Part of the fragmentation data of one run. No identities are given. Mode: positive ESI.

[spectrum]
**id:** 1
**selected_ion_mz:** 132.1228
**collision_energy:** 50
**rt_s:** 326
MZ | Intensity
----- | -----
44.049 | 0.092
69.070 | 0.134
86.096 | 1.000

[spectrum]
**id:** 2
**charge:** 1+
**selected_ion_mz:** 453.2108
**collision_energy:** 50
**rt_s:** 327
MZ | Intensity
----- | -----
106.137 | 0.354
329.925 | 0.322
399.933 | 0.380
453.215 | 1.000

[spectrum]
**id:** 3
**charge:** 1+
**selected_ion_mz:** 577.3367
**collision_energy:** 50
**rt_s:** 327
MZ | Intensity
----- | -----
72.081 | 0.501
173.129 | 0.440
211.144 | 0.930
226.100 | 0.362
228.170 | 1.000
269.912 | 0.430
553.566 | 0.380

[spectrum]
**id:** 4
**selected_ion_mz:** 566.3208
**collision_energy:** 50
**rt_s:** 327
MZ | Intensity
----- | -----
70.065 | 0.598
72.081 | 1.000
159.113 | 0.935
485.681 | 0.481

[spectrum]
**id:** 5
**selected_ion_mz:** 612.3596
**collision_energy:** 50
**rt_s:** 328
MZ | Intensity
----- | -----
70.065 | 0.505
72.081 | 0.644
86.097 | 1.000
159.113 | 0.702
187.108 | 0.463

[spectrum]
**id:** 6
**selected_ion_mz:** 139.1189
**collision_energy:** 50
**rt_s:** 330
MZ | Intensity
----- | -----
44.049 | 0.036
47.053 | 0.115
74.087 | 0.181
92.110 | 1.000

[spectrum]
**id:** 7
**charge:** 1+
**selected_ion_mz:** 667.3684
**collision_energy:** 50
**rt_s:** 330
MZ | Intensity
----- | -----
72.081 | 0.873
74.060 | 0.329
159.114 | 0.470
173.129 | 1.000
201.124 | 0.344
252.061 | 0.291
527.827 | 0.305
634.779 | 0.304

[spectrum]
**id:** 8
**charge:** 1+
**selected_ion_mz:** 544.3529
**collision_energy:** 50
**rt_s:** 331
MZ | Intensity
----- | -----
70.065 | 1.000
210.132 | 0.775
226.155 | 0.654
325.286 | 0.680

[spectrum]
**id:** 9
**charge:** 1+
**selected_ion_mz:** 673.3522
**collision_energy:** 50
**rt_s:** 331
MZ | Intensity
----- | -----
73.621 | 0.294
109.720 | 0.309
114.360 | 0.260
126.812 | 0.280
228.429 | 1.000
363.133 | 0.266
607.159 | 0.298

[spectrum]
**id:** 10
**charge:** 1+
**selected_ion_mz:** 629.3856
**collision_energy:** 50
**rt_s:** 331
MZ | Intensity
----- | -----
70.065 | 0.615
72.895 | 0.276
109.228 | 0.237
146.723 | 0.230
155.799 | 0.304
228.403 | 1.000
228.434 | 0.648
277.473 | 0.284

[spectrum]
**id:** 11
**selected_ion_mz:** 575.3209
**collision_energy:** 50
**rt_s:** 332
MZ | Intensity
----- | -----
70.065 | 0.365
86.096 | 0.379
209.129 | 0.990
226.155 | 1.000
334.674 | 0.341
532.932 | 0.344

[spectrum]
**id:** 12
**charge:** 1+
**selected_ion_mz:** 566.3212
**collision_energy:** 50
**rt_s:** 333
MZ | Intensity
----- | -----
72.081 | 1.000
159.114 | 0.545
277.247 | 0.485
280.264 | 0.565
286.743 | 0.561
407.316 | 0.714
427.748 | 0.537

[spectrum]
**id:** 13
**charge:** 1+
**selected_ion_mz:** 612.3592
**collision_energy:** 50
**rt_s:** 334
MZ | Intensity
----- | -----
70.065 | 1.000
72.081 | 0.889
86.096 | 0.914
159.113 | 0.976
294.978 | 0.439
440.335 | 0.344
474.578 | 0.322
478.253 | 0.375

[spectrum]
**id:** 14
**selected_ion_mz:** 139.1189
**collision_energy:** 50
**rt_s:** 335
MZ | Intensity
----- | -----
44.049 | 0.039
47.053 | 0.121
74.087 | 0.143
92.110 | 1.000

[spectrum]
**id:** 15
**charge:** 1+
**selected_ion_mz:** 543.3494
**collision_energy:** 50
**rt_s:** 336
MZ | Intensity
----- | -----
70.065 | 0.649
86.096 | 0.421
95.082 | 0.482
114.117 | 0.347
125.070 | 0.449
165.133 | 0.384
187.086 | 0.384
209.128 | 1.000
226.156 | 0.676

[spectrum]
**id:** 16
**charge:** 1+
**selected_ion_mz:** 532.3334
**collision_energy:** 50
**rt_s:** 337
MZ | Intensity
----- | -----
69.037 | 0.427
70.065 | 1.000
72.081 | 0.845
116.071 | 0.590
198.991 | 0.397
472.561 | 0.443

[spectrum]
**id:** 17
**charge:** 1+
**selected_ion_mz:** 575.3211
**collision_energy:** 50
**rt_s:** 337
MZ | Intensity
----- | -----
70.065 | 0.581
165.877 | 0.366
209.129 | 1.000
226.155 | 0.783

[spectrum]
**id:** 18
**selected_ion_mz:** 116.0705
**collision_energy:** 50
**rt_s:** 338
MZ | Intensity
----- | -----
70.065 | 1.000
116.071 | 0.207

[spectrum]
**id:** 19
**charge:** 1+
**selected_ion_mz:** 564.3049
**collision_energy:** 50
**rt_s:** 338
MZ | Intensity
----- | -----
70.065 | 1.000
72.081 | 0.712
149.070 | 0.365
227.226 | 0.381
515.656 | 0.374

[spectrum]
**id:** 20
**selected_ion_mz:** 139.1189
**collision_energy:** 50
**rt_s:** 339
MZ | Intensity
----- | -----
47.053 | 0.134
70.065 | 0.047
74.087 | 0.170
92.110 | 1.000

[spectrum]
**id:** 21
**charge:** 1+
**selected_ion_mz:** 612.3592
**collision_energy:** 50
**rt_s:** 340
MZ | Intensity
----- | -----
70.065 | 0.175
72.081 | 0.163
94.328 | 0.101
99.159 | 0.090
110.479 | 0.089
228.401 | 0.913
228.433 | 1.000
295.867 | 0.099

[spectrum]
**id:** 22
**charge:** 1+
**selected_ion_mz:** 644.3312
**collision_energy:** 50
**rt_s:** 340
MZ | Intensity
----- | -----
70.739 | 0.270
82.454 | 0.239
130.625 | 0.240
139.842 | 0.258
173.128 | 0.542
183.454 | 0.255
219.683 | 0.256
228.399 | 0.524
228.431 | 1.000

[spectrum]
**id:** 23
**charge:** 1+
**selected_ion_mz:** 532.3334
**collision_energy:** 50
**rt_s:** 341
MZ | Intensity
----- | -----
70.065 | 0.395
70.878 | 0.161
115.590 | 0.158
163.191 | 0.181
228.411 | 1.000
351.637 | 0.196

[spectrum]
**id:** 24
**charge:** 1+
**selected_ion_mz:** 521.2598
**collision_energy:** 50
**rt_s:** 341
MZ | Intensity
----- | -----
84.536 | 0.308
86.096 | 0.747
108.420 | 0.252
136.076 | 0.321
228.413 | 1.000
447.874 | 0.282

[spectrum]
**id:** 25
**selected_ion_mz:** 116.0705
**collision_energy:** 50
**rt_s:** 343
MZ | Intensity
----- | -----
70.065 | 1.000
116.070 | 0.214

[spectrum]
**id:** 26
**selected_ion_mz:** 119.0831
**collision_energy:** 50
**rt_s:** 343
MZ | Intensity
----- | -----
58.065 | 0.403
59.068 | 0.489
59.073 | 0.782
60.076 | 1.000

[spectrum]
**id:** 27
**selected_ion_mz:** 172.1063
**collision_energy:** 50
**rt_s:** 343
MZ | Intensity
----- | -----
77.885 | 0.075
84.081 | 0.122
109.075 | 0.144
126.101 | 1.000

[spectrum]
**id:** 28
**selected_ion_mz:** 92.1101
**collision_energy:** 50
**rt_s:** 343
MZ | Intensity
----- | -----
42.033 | 0.131
44.049 | 0.438
46.064 | 0.155
47.053 | 1.000
61.064 | 0.117
74.087 | 0.532
92.110 | 0.717

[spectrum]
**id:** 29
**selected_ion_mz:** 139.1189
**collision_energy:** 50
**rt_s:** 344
MZ | Intensity
----- | -----
47.053 | 0.140
57.899 | 0.038
70.065 | 0.038
74.087 | 0.121
92.110 | 1.000
98.090 | 0.040
121.039 | 0.043

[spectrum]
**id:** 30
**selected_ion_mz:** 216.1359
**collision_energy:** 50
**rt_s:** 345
MZ | Intensity
----- | -----
70.065 | 1.000
71.068 | 0.582
72.081 | 0.038

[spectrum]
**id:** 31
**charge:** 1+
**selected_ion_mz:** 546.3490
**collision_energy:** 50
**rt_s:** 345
MZ | Intensity
----- | -----
63.343 | 0.258
70.065 | 1.000
75.311 | 0.235
82.480 | 0.236
86.096 | 0.371
109.690 | 0.271
170.472 | 0.242
228.400 | 0.620
228.432 | 0.884
285.456 | 0.243

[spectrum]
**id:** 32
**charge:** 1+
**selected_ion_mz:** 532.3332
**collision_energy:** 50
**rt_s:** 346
MZ | Intensity
----- | -----
61.339 | 0.172
70.065 | 0.629
76.142 | 0.136
94.411 | 0.128
228.408 | 1.000
228.439 | 0.323
456.121 | 0.142
465.292 | 0.154

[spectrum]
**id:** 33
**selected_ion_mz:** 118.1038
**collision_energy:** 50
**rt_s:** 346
MZ | Intensity
----- | -----
58.065 | 0.476
59.073 | 1.000

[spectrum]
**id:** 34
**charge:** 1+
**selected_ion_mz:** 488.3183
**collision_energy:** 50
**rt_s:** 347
MZ | Intensity
----- | -----
65.310 | 0.087
70.065 | 0.253
78.695 | 0.080
93.848 | 0.092
107.236 | 0.097
118.086 | 0.271
228.396 | 0.085
228.418 | 1.000
291.104 | 0.103

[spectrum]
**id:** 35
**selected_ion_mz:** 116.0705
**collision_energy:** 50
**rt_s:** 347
MZ | Intensity
----- | -----
70.065 | 1.000
116.070 | 0.198

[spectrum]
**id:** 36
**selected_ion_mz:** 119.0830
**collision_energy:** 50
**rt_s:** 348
MZ | Intensity
----- | -----
58.065 | 0.358
59.068 | 0.489
59.073 | 0.708
60.076 | 1.000

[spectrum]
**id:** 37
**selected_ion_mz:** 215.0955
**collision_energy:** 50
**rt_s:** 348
MZ | Intensity
----- | -----
70.065 | 1.000

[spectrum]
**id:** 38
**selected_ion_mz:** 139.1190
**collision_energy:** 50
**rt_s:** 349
MZ | Intensity
----- | -----
47.053 | 0.109
70.065 | 0.098
74.087 | 0.082
85.910 | 0.050
92.110 | 1.000
100.886 | 0.060
121.040 | 0.063

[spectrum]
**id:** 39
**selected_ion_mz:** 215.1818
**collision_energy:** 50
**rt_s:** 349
MZ | Intensity
----- | -----
70.065 | 1.000

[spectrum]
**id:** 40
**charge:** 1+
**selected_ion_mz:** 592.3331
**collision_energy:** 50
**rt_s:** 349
MZ | Intensity
----- | -----
70.065 | 1.000
92.858 | 0.305
110.071 | 0.420
167.866 | 0.336

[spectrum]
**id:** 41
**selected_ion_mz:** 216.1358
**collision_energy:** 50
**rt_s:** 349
MZ | Intensity
----- | -----
70.065 | 1.000
71.068 | 0.581

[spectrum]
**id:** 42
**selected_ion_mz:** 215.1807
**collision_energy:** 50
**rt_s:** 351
MZ | Intensity
----- | -----
70.065 | 1.000

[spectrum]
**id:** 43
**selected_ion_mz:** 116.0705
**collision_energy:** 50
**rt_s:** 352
MZ | Intensity
----- | -----
70.065 | 1.000
116.071 | 0.203

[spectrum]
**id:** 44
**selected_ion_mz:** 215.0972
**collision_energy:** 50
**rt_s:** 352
MZ | Intensity
----- | -----
70.065 | 1.000

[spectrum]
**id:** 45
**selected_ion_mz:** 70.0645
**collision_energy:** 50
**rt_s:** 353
MZ | Intensity
----- | -----
41.038 | 0.005
43.054 | 0.010
68.049 | 0.010
70.065 | 1.000

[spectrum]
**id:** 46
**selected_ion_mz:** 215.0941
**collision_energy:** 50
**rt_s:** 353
MZ | Intensity
----- | -----
70.065 | 1.000

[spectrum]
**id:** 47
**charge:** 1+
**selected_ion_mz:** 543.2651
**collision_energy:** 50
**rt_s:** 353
MZ | Intensity
----- | -----
62.888 | 0.282
70.065 | 0.831
86.060 | 1.000
86.096 | 0.526
143.082 | 0.722
155.047 | 0.276
171.076 | 0.827

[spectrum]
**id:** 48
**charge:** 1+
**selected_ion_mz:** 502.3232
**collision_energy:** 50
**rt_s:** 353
MZ | Intensity
----- | -----
70.065 | 1.000
71.890 | 0.333
71.925 | 0.377
86.096 | 0.527
112.983 | 0.359

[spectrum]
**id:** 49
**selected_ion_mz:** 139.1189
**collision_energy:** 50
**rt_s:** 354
MZ | Intensity
----- | -----
47.053 | 0.167
72.017 | 0.066
74.087 | 0.166
92.110 | 1.000

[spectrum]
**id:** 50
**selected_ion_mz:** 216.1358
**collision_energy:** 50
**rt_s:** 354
MZ | Intensity
----- | -----
70.065 | 1.000
71.068 | 0.579

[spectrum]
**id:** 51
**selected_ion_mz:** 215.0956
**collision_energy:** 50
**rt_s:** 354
MZ | Intensity
----- | -----
70.065 | 1.000

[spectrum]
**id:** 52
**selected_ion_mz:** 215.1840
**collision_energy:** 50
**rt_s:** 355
MZ | Intensity
----- | -----
70.065 | 1.000

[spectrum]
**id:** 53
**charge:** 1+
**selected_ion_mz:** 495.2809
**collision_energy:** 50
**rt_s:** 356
MZ | Intensity
----- | -----
56.220 | 0.188
62.152 | 0.233
70.065 | 0.593
74.652 | 0.208
81.988 | 0.195
215.141 | 0.232
228.406 | 1.000
228.437 | 0.347
353.605 | 0.214

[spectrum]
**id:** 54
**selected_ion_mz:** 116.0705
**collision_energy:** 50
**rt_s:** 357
MZ | Intensity
----- | -----
70.065 | 1.000
116.071 | 0.205

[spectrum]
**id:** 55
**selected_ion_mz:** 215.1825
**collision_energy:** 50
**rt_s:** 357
MZ | Intensity
----- | -----
70.065 | 1.000
72.081 | 0.031
116.071 | 0.031

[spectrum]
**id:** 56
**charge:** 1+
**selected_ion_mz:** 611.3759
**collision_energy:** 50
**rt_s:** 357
MZ | Intensity
----- | -----
70.065 | 1.000
85.020 | 0.200
213.123 | 0.447
351.290 | 0.217

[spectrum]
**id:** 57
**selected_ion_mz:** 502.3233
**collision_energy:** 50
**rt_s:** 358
MZ | Intensity
----- | -----
70.065 | 1.000
72.081 | 0.410
254.791 | 0.284
342.902 | 0.325
349.128 | 0.327

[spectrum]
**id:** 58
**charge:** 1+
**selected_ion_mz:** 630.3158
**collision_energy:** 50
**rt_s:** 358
MZ | Intensity
----- | -----
70.065 | 1.000
88.099 | 0.692
104.863 | 0.836
140.993 | 0.729
152.996 | 0.770

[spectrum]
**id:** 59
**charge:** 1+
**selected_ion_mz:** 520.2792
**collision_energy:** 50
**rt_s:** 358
MZ | Intensity
----- | -----
70.065 | 1.000
118.052 | 0.137
215.139 | 0.203
440.059 | 0.092

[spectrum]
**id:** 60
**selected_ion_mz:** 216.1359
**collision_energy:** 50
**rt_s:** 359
MZ | Intensity
----- | -----
70.065 | 1.000
71.068 | 0.590
72.081 | 0.047
116.071 | 0.038
117.074 | 0.030

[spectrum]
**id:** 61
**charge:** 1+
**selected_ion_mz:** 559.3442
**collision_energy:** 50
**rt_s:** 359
MZ | Intensity
----- | -----
70.065 | 1.000
84.081 | 0.363
86.096 | 0.441
89.975 | 0.286
387.662 | 0.253

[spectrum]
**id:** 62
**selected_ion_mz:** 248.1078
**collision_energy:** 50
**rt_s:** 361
MZ | Intensity
----- | -----
70.065 | 1.000
71.068 | 0.551

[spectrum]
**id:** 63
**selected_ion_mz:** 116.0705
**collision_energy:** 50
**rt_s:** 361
MZ | Intensity
----- | -----
70.065 | 1.000
116.071 | 0.209

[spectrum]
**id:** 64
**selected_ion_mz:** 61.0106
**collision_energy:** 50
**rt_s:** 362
MZ | Intensity
----- | -----
41.808 | 0.013
42.034 | 0.019
45.987 | 0.082
51.847 | 0.012
61.011 | 1.000

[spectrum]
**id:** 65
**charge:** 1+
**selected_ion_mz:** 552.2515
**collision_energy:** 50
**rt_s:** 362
MZ | Intensity
----- | -----
70.065 | 1.000
247.111 | 0.107
407.133 | 0.103
506.056 | 0.092

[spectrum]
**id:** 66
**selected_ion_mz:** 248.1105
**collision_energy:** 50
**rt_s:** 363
MZ | Intensity
----- | -----
70.065 | 1.000
71.068 | 0.533
248.114 | 0.034

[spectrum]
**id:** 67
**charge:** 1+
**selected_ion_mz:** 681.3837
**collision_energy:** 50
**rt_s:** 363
MZ | Intensity
----- | -----
72.081 | 0.392
86.097 | 0.518
173.128 | 1.000
319.332 | 0.326

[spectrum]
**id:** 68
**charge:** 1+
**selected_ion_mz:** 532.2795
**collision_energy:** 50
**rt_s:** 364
MZ | Intensity
----- | -----
70.065 | 1.000
93.132 | 0.536
291.776 | 0.447
352.794 | 0.454

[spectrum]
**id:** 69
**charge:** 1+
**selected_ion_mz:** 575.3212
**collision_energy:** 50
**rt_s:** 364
MZ | Intensity
----- | -----
70.065 | 0.972
86.097 | 0.901
125.071 | 0.639
173.129 | 0.518
209.128 | 0.998
226.155 | 1.000
272.748 | 0.384

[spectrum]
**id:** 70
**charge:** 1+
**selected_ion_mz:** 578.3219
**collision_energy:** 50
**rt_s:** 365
MZ | Intensity
----- | -----
70.065 | 1.000
241.117 | 0.144
247.110 | 0.206
270.315 | 0.156
284.708 | 0.169
285.813 | 0.167

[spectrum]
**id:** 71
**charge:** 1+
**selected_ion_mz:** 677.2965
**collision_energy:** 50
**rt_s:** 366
MZ | Intensity
----- | -----
172.040 | 0.139
197.090 | 0.304
241.118 | 0.200
328.130 | 0.787
372.156 | 1.000

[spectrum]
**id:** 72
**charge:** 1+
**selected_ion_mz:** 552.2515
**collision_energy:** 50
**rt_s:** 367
MZ | Intensity
----- | -----
61.711 | 0.140
70.065 | 1.000
73.128 | 0.122
73.135 | 0.134
77.762 | 0.124
83.149 | 0.118
114.093 | 0.121
228.426 | 0.912
269.192 | 0.133

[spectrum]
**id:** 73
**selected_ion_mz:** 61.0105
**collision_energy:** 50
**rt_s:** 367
MZ | Intensity
----- | -----
42.034 | 0.023
45.987 | 0.082
59.049 | 0.009
61.011 | 1.000

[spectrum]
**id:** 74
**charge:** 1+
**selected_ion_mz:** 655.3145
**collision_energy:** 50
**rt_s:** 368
MZ | Intensity
----- | -----
70.065 | 1.000
99.099 | 0.380
173.128 | 0.777
239.107 | 0.366
288.706 | 0.366

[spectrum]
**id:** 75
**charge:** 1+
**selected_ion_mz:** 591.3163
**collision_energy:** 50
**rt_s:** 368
MZ | Intensity
----- | -----
62.928 | 0.055
70.065 | 0.207
164.068 | 0.073
169.915 | 0.087
178.165 | 0.061
308.158 | 1.000
342.336 | 0.075

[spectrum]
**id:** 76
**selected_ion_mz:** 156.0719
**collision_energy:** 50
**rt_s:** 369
MZ | Intensity
----- | -----
60.057 | 1.000
63.017 | 0.662
77.027 | 0.069
78.067 | 0.047
89.042 | 0.031
91.040 | 0.100
107.066 | 0.115
109.063 | 0.339
110.071 | 0.067
138.049 | 0.202

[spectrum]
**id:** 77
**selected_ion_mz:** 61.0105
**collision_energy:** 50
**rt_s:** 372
MZ | Intensity
----- | -----
40.411 | 0.015
44.032 | 0.022
45.987 | 0.075
61.011 | 1.000

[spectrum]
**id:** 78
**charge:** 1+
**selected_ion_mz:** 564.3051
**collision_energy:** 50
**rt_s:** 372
MZ | Intensity
----- | -----
70.065 | 1.000
72.081 | 0.758
90.868 | 0.607
104.027 | 0.732
252.718 | 0.598

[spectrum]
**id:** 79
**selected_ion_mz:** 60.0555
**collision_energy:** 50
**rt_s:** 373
MZ | Intensity
----- | -----
43.029 | 0.228
60.056 | 1.000

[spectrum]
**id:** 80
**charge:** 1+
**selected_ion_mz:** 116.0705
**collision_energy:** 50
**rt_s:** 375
MZ | Intensity
----- | -----
70.065 | 1.000
116.071 | 0.210

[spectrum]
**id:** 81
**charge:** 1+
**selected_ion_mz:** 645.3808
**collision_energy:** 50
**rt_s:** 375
MZ | Intensity
----- | -----
70.065 | 1.000
93.888 | 0.337
104.892 | 0.304
154.834 | 0.304
246.016 | 0.338
264.991 | 0.306

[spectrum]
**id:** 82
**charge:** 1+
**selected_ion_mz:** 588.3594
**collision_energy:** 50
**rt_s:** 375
MZ | Intensity
----- | -----
70.065 | 0.305
86.096 | 0.355
134.481 | 0.195
137.782 | 0.198
228.327 | 0.304
228.380 | 0.398
228.428 | 1.000
228.485 | 0.263
391.572 | 0.197
438.485 | 0.192

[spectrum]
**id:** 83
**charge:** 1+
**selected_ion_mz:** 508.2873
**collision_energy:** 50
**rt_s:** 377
MZ | Intensity
----- | -----
60.056 | 1.000
70.065 | 0.210
279.132 | 0.039
488.651 | 0.035

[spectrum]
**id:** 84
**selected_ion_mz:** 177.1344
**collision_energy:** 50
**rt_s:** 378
MZ | Intensity
----- | -----
43.626 | 0.896
50.095 | 0.821
72.374 | 0.955
75.362 | 0.876
77.960 | 0.773
91.786 | 0.859
95.301 | 1.000
145.627 | 0.775

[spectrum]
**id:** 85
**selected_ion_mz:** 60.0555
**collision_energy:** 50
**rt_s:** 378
MZ | Intensity
----- | -----
43.029 | 0.235
60.056 | 1.000

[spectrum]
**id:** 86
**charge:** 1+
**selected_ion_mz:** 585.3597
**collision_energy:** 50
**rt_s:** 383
MZ | Intensity
----- | -----
63.925 | 0.361
70.065 | 0.728
86.096 | 0.729
125.071 | 0.535
209.129 | 0.704
226.155 | 1.000

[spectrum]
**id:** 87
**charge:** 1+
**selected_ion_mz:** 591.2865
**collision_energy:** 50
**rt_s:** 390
MZ | Intensity
----- | -----
70.065 | 0.601
71.990 | 0.468
74.060 | 1.000
86.097 | 0.938
132.101 | 0.500
558.787 | 0.608

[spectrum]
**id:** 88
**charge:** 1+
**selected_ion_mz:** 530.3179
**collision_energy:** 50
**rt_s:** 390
MZ | Intensity
----- | -----
70.065 | 0.914
72.081 | 1.000
86.060 | 0.526
86.096 | 0.566
127.075 | 0.315
171.078 | 0.296

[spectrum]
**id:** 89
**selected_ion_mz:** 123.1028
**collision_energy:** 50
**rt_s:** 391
MZ | Intensity
----- | -----
56.049 | 0.034
57.053 | 0.040
59.067 | 0.188
76.094 | 1.000
105.075 | 0.045

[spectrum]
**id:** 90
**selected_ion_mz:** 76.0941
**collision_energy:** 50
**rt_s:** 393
MZ | Intensity
----- | -----
58.065 | 0.046
59.068 | 1.000
60.067 | 0.146
76.094 | 0.832

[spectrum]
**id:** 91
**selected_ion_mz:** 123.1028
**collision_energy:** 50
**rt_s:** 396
MZ | Intensity
----- | -----
59.068 | 0.207
76.094 | 1.000

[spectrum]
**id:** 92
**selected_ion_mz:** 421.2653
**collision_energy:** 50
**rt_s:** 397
MZ | Intensity
----- | -----
55.464 | 0.189
62.560 | 0.156
72.300 | 0.196
94.595 | 0.211
106.863 | 0.192
136.789 | 0.196
160.162 | 0.190
228.418 | 1.000

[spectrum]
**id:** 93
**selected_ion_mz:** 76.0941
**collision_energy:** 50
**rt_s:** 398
MZ | Intensity
----- | -----
59.068 | 1.000
60.067 | 0.164
76.094 | 0.891

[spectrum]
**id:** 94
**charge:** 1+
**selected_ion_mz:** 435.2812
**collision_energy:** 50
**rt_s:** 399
MZ | Intensity
----- | -----
60.615 | 0.138
70.065 | 0.292
86.097 | 0.249
93.732 | 0.131
120.081 | 0.241
177.533 | 0.143
228.417 | 1.000
231.378 | 0.144
270.556 | 0.167
378.531 | 0.164

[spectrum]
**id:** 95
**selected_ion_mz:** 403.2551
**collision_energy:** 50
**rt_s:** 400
MZ | Intensity
----- | -----
72.081 | 0.851
86.097 | 1.000
110.071 | 0.690
127.008 | 0.605
129.103 | 0.424
196.066 | 0.807
196.088 | 0.399

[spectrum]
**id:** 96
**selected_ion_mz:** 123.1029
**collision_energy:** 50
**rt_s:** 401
MZ | Intensity
----- | -----
59.068 | 0.187
76.094 | 1.000

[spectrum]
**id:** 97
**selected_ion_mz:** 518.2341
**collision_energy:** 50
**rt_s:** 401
MZ | Intensity
----- | -----
64.031 | 0.414
67.896 | 0.414
70.065 | 0.572
86.096 | 0.657
101.060 | 1.000
118.086 | 0.551
133.141 | 0.389
166.162 | 0.448
203.941 | 0.433

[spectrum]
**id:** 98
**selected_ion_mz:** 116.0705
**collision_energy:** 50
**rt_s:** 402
MZ | Intensity
----- | -----
70.065 | 1.000
116.070 | 0.211

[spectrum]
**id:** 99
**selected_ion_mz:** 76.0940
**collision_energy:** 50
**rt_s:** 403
MZ | Intensity
----- | -----
59.068 | 1.000
60.067 | 0.150
76.094 | 0.763

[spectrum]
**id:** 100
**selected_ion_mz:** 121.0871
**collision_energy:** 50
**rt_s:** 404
MZ | Intensity
----- | -----
74.078 | 1.000
104.057 | 0.062
121.087 | 0.250

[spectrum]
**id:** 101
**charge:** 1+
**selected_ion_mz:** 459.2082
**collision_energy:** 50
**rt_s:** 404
MZ | Intensity
----- | -----
56.634 | 0.103
56.733 | 0.090
70.065 | 1.000
72.081 | 0.118
82.710 | 0.094
113.779 | 0.096
116.071 | 0.405
136.673 | 0.091
150.231 | 0.098
228.424 | 0.747

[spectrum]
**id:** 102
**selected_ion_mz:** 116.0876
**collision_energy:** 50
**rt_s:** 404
MZ | Intensity
----- | -----
70.065 | 1.000

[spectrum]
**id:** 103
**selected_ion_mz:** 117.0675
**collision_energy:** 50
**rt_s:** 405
MZ | Intensity
----- | -----
70.065 | 0.283
71.068 | 1.000
72.081 | 0.038

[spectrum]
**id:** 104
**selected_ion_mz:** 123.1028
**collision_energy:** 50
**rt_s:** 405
MZ | Intensity
----- | -----
59.068 | 0.186
76.094 | 1.000

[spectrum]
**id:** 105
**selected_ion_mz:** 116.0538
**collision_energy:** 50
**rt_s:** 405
MZ | Intensity
----- | -----
70.065 | 1.000

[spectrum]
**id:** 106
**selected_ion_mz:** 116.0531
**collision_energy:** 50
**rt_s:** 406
MZ | Intensity
----- | -----
70.065 | 1.000

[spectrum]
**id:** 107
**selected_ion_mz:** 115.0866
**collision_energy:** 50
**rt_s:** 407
MZ | Intensity
----- | -----
70.065 | 1.000

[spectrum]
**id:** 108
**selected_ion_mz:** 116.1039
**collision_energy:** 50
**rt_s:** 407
MZ | Intensity
----- | -----
70.065 | 1.000

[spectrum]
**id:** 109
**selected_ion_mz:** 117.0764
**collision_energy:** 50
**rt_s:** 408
MZ | Intensity
----- | -----
70.065 | 0.283
71.068 | 1.000
117.074 | 0.266

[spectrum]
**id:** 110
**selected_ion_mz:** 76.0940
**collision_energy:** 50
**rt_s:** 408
MZ | Intensity
----- | -----
58.065 | 0.056
59.068 | 1.000
60.067 | 0.157
76.094 | 0.792

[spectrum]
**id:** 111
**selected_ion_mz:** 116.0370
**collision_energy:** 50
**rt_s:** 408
MZ | Intensity
----- | -----
70.065 | 1.000

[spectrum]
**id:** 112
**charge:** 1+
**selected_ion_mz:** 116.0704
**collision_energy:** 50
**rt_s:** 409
MZ | Intensity
----- | -----
70.065 | 1.000
116.071 | 0.235

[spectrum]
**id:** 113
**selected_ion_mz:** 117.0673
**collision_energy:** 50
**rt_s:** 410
MZ | Intensity
----- | -----
70.065 | 0.294
71.068 | 1.000

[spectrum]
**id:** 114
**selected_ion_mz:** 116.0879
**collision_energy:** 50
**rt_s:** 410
MZ | Intensity
----- | -----
70.065 | 1.000

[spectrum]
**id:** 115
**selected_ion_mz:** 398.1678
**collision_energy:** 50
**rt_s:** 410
MZ | Intensity
----- | -----
50.401 | 0.087
70.065 | 0.223
89.729 | 0.092
118.247 | 0.106
192.982 | 0.097
228.405 | 1.000
228.437 | 0.467
280.855 | 0.104
296.555 | 0.094

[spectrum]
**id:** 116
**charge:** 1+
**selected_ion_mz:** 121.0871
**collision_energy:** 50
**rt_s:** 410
MZ | Intensity
----- | -----
57.053 | 0.114
59.068 | 0.200
74.079 | 0.120
76.094 | 1.000
105.074 | 0.077

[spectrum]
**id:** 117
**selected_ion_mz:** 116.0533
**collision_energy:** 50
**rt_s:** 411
MZ | Intensity
----- | -----
70.065 | 1.000

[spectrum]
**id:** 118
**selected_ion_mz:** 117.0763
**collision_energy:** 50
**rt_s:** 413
MZ | Intensity
----- | -----
70.065 | 0.263
71.068 | 1.000
117.074 | 0.246

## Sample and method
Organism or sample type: Escherichia coli
MS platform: Thermo Orbitrap Exploris 240
Strain: clinical isolate
Dose: 4x MIC
Time: 0 h
Material: culture supernatant
Title: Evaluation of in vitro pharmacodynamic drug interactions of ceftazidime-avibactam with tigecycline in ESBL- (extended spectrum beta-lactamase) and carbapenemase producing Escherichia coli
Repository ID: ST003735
